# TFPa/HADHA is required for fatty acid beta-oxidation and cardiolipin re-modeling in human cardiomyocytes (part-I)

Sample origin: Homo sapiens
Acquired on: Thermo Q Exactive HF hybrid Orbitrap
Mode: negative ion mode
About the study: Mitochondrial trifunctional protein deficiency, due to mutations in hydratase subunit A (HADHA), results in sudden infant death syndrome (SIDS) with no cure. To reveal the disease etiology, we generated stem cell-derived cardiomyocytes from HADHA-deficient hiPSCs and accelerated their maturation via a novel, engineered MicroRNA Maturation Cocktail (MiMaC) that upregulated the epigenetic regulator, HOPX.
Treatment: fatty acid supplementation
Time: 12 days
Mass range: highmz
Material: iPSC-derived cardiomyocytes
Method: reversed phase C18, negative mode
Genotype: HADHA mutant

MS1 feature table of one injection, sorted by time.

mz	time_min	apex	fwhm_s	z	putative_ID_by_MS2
1566.172	6.11	3.0e5	10	-
1514.110	6.11	2.7e5	10	1
1534.173	6.11	2.5e5	4	-
1496.105	6.12	4.5e5	2	1
1284.083	6.12	5.3e5	2	1
1472.106	6.13	7.0e5	3	1
1342.103	6.13	2.6e5	3	1
1464.101	6.14	6.1e5	3	1
1530.120	6.14	3.8e5	3	1
1522.116	6.16	6.3e5	4	1
1567.186	6.16	2.9e5	7	1
1509.137	6.16	2.5e5	2	-
1498.122	6.17	7.6e6	4	1
1310.098	6.17	5.9e6	3	1
1318.103	6.17	5.0e6	3	1
1506.125	6.17	2.3e6	4	1
1520.100	6.17	5.1e5	6	1
1512.098	6.17	4.3e5	6	1
1555.218	6.17	2.1e5	4	1
1490.117	6.18	5.9e6	4	1
1509.188	6.18	5.6e5	3	1
1336.109	6.18	3.0e5	3	1
1501.187	6.19	5.5e5	2	1
1395.872	6.20	1.6e6	5	1
1344.118	6.20	3.3e5	4	1
1335.851	6.21	3.0e6	5	1
1516.131	6.21	1.0e6	4	1
1524.136	6.22	2.0e6	4	1
1532.144	6.22	7.8e5	5	1
1338.860	6.22	3.4e5	5	1
1567.153	6.22	2.5e5	2	1
1540.126	6.22	2.4e5	3	-
1398.870	6.22	2.1e5	5	-
1309.836	6.23	2.6e6	4	1
1369.857	6.23	1.3e6	4	1
1371.837	6.23	5.6e5	4	1
1381.856	6.23	5.2e5	5	1
1355.841	6.23	3.9e5	4	1
1546.118	6.23	3.0e5	3	1
1345.813	6.24	5.1e5	4	1
1580.138	6.31	1.0e6	4	1
1551.157	6.31	7.6e5	4	-
1574.149	6.31	3.8e5	3	1
1586.239	6.31	2.2e5	4	1
1536.158	6.31	2.0e5	5	1
1558.158	6.33	7.6e6	4	1
1533.147	6.33	2.6e6	4	1
1550.154	6.33	8.2e5	4	-
1552.160	6.33	4.2e5	4	1
1532.143	6.34	2.6e6	4	-
1526.192	6.35	6.1e5	3	1
1554.120	6.35	3.1e5	5	1
1506.127	6.35	2.7e5	4	1
1912.353	6.37	4.2e5	3	-
1618.217	6.37	4.0e5	3	-
1913.357	6.38	4.8e5	3	1
1619.219	6.38	4.3e5	3	1
1886.338	6.38	3.4e5	3	1
1291.862	6.38	2.9e5	4	1
1500.175	6.38	2.0e5	3	1
1837.327	6.41	2.2e5	3	1
1484.141	6.43	3.7e5	7	1
1406.097	6.43	2.0e5	3	1
1432.112	6.46	7.5e5	3	1
1510.157	6.46	7.2e5	3	1
1454.093	6.46	3.0e5	3	1
1532.139	6.46	2.9e5	3	1
1483.128	6.46	2.0e5	7	-
1480.109	6.48	7.0e5	3	1
1458.128	6.48	2.3e6	4	1	C82H159N2O14P2-
1508.141	6.48	3.3e5	6	1
1549.138	6.49	5.8e5	3	1
1526.153	6.50	2.3e6	3	1
1594.177	6.50	9.7e5	3	1
1548.134	6.50	5.9e5	3	-
1552.166	6.50	3.0e5	3	1
1534.155	6.50	2.8e5	4	1
1576.167	6.50	2.5e5	3	1
1616.160	6.50	2.4e5	3	1
1602.183	6.51	2.1e5	3	1
1556.245	6.52	4.3e5	4	1
1541.237	6.52	1.7e6	3	1
1624.265	6.52	3.8e5	3	1
1609.263	6.53	2.2e6	3	1
1543.244	6.53	8.7e5	3	1
1617.268	6.53	2.7e5	3	1
1591.252	6.53	2.4e5	4	1
1583.250	6.55	2.9e5	3	-
1517.236	6.55	2.4e5	4	1
1584.252	6.56	2.8e5	3	-
1684.368	6.56	3.3e6	3	1
1670.352	6.56	1.5e6	4	1
1567.252	6.56	5.8e5	6	1
1661.344	6.56	4.8e5	5	-
1752.355	6.56	2.3e5	5	1
1766.370	6.56	2.2e5	5	1
1658.353	6.58	1.6e6	4	1
1644.338	6.58	6.9e5	4	1
1632.338	6.60	4.4e5	3	1
1662.327	6.60	2.9e5	5	1
1635.315	6.60	2.2e5	4	1
1618.325	6.60	2.1e5	3	1
1554.185	6.78	5.2e5	3	1
1582.267	6.78	3.4e5	4	1
1576.166	6.78	2.6e5	3	1
1565.200	6.78	2.5e5	1	-
1595.281	6.80	4.6e5	4	1
1590.266	6.80	3.3e6	4	1
1562.190	6.80	2.2e6	4	1
1584.169	6.80	7.1e5	5	1
1580.199	6.80	2.7e5	5	1
1564.248	6.83	1.1e6	2	1
1374.165	6.83	5.0e5	3	1
1401.865	6.85	2.1e5	4	-
1337.868	6.85	3.3e6	4	1
1397.889	6.85	1.6e6	4	1
1383.873	6.85	6.6e5	4	1
1373.845	6.86	8.3e5	4	1
1400.870	6.86	2.6e5	4	-
1465.877	6.86	2.6e5	4	1
1419.871	6.86	2.6e5	4	1
1688.401	7.23	8.2e5	4	1
1674.385	7.23	5.0e5	4	1
1756.388	7.23	2.2e5	4	1
1420.936	7.94	3.6e5	9	-
1369.919	7.94	3.3e5	6	1
1248.132	7.99	1.1e6	3	1
1467.931	7.99	5.1e5	6	1
1322.033	8.00	2.0e5	3	2
1417.916	8.02	1.7e6	4	1
1499.914	8.02	2.0e5	3	1
1395.933	8.04	4.9e6	3	1
1519.966	8.04	2.9e5	2	1
1446.946	8.05	1.4e6	6	-
1497.978	8.05	1.4e6	4	1
1493.946	8.05	1.9e6	5	1
1502.892	8.05	2.3e5	4	1
1443.931	8.08	7.0e6	4	1
1526.937	8.08	5.9e5	4	-
1511.918	8.08	2.7e5	4	1
1501.891	8.09	2.8e5	5	-
1465.911	8.09	2.0e5	4	1
1421.950	8.09	4.1e7	5	1
1471.961	8.09	1.1e7	7	1
1445.939	8.09	3.2e6	5	-
1525.934	8.09	6.0e5	4	-
1528.912	8.09	3.4e5	4	1
1527.933	8.09	3.3e5	4	-
1422.157	8.09	2.9e5	4	1
1519.924	8.09	2.7e5	3	1
1421.742	8.09	2.5e5	4	1
1447.964	8.15	2.4e8	5	1
1470.949	8.15	1.4e7	7	-
1448.179	8.15	1.8e6	5	1
1447.752	8.15	1.4e6	5	1
1545.928	8.15	8.1e5	7	1
1548.891	8.15	7.7e5	3	-
1547.896	8.15	4.9e5	5	-
1448.240	8.15	6.2e5	4	2
1466.945	8.15	5.1e5	4	-
1447.689	8.15	4.3e5	5	-
1448.298	8.15	3.2e5	4	1
1432.936	8.15	2.5e5	5	-
1550.895	8.15	2.3e5	3	-
1450.759	8.15	2.2e5	3	-
1467.440	8.17	7.5e5	5	2
1469.945	8.17	1.5e7	7	-
1453.977	8.17	4.7e5	5	-
1549.897	8.17	3.9e5	4	-
1485.912	8.18	3.3e5	7	-
1486.922	8.20	2.4e5	7	-
1532.940	8.20	2.9e5	3	1
1551.947	8.21	9.9e5	4	1
1537.927	8.21	4.8e5	3	1
1527.907	8.21	4.6e5	2	1
1491.931	8.21	3.8e5	2	1
1409.952	8.21	2.8e5	4	-
1547.944	8.22	2.1e5	1	-
1410.949	8.22	2.2e5	4	-
1563.949	8.26	2.3e5	5	1
1517.944	8.26	2.0e5	5	1
1473.980	8.27	3.0e7	4	1
1495.961	8.27	6.7e6	5	1
1577.966	8.27	6.8e5	3	1
1554.926	8.27	5.0e5	8	1
1580.945	8.27	3.5e5	5	1
1571.950	8.27	2.9e5	5	1
1444.936	8.27	2.5e5	8	-
1558.956	8.27	2.2e5	5	1
1435.966	8.30	8.5e5	5	1
1457.947	8.30	2.1e5	5	1
1371.933	8.30	7.1e5	7	1
1397.949	8.37	4.6e6	5	1
1499.995	8.37	4.4e6	6	-
1419.931	8.37	1.3e6	5	1
1521.979	8.37	1.2e6	5	1
1473.977	8.40	1.2e7	7	1
1500.999	8.40	4.2e6	5	1
1495.962	8.40	2.7e6	4	1
1476.989	8.40	1.8e6	5	1
